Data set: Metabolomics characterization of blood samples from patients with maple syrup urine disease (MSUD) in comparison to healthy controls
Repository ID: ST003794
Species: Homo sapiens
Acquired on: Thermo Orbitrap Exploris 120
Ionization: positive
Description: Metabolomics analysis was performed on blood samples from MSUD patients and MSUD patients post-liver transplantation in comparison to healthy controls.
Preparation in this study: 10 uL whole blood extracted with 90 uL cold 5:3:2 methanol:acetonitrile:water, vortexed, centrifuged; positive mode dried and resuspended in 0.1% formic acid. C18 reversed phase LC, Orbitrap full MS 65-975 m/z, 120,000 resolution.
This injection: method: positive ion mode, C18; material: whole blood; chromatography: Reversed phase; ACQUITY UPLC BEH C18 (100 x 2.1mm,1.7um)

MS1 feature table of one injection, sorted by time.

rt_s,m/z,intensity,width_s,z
384,508.339,2.3e6,5,-
384,324.289,1.8e6,5,-
384,564.553,1.8e6,12,-
384,472.435,1.6e6,8,-
384,468.389,1.5e6,4,-
384,487.290,1.2e6,2,-
384,266.248,1.0e6,2,-
385,245.136,1.2e7,23,-
385,808.582,4.3e6,9,-
385,429.318,3.6e6,4,1
385,371.162,2.9e6,6,-
385,336.325,2.7e6,3,-
385,424.282,1.8e6,3,-
385,424.363,1.5e6,2,-
385,514.482,1.4e6,10,-
385,376.318,1.3e6,5,-
385,528.461,9.3e5,3,-
385,454.292,1.1e7,3,1
385,339.289,7.5e6,7,-
385,780.553,6.6e6,11,1
385,385.292,4.0e6,3,-
385,173.078,3.1e6,22,-
385,476.274,3.0e6,3,-
385,570.457,2.3e6,3,-
385,273.167,2.0e6,17,-
385,313.273,1.9e6,8,-
385,359.203,1.8e6,23,-
385,755.540,1.6e6,11,-
385,387.136,1.5e6,4,-
385,703.573,1.5e6,13,-
385,323.294,1.0e6,7,-
385,802.534,9.6e5,5,-
385,259.152,8.0e5,3,-
386,237.221,5.3e6,3,-
386,303.232,1.6e6,3,-
386,402.321,1.6e6,2,-
386,352.320,1.3e6,3,-
386,219.211,4.2e6,5,-
386,533.503,3.9e6,4,1
386,341.266,2.6e6,3,-
386,526.430,2.2e6,4,-
386,528.498,2.0e6,7,-
386,482.404,1.7e6,4,-
386,419.314,9.2e5,8,-
386,502.290,7.4e6,4,-
386,407.276,6.3e6,3,1
386,484.472,5.6e6,5,1
386,357.268,2.3e6,9,-
386,490.373,1.8e6,5,-
387,340.241,1.8e6,11,-
387,443.333,1.7e6,4,-
387,472.365,1.3e6,6,-
387,196.206,1.1e6,3,-
387,118.065,1.2e7,5,1
387,128.107,1.2e7,4,1
387,161.132,8.5e6,3,-
387,123.117,8.0e6,3,-
387,107.086,7.0e6,5,-
387,93.070,6.6e6,4,-
387,133.101,6.1e6,4,-
387,207.174,5.6e6,4,-
387,100.076,5.4e6,5,-
387,179.143,4.9e6,4,-
387,154.123,3.4e6,3,-
387,137.132,3.4e6,4,-
387,165.127,3.3e6,4,-
387,140.107,2.3e6,4,-
387,200.164,2.3e6,5,-
387,83.049,1.7e6,5,-
387,385.178,1.7e6,6,-
387,380.188,1.4e6,3,-
387,221.226,1.4e6,4,-
387,117.070,1.3e6,6,-
387,518.264,1.2e6,5,-
388,210.185,1.3e7,3,1
388,224.201,1.2e7,3,1
388,105.070,1.2e7,4,-
388,121.101,1.1e7,12,1
388,175.148,9.1e6,3,-
388,163.148,8.4e6,3,-
388,196.169,7.7e6,3,-
388,147.117,7.1e6,4,-
388,189.164,6.6e6,3,-
388,182.154,6.6e6,3,-
388,238.216,6.2e6,4,-
388,179.179,4.9e6,3,-
388,165.164,4.8e6,4,-
388,193.159,4.7e6,3,-
388,181.159,4.3e6,3,-
388,168.138,4.3e6,3,-
388,70.065,4.2e6,4,-
388,151.112,3.8e6,3,-
388,79.055,3.5e6,5,-
388,151.148,3.2e6,3,-
388,167.143,3.2e6,4,-
388,262.253,3.2e6,3,-
388,221.190,2.7e6,3,-
388,70.066,2.6e6,3,-
388,137.096,2.5e6,6,-
388,213.204,2.2e6,2,-
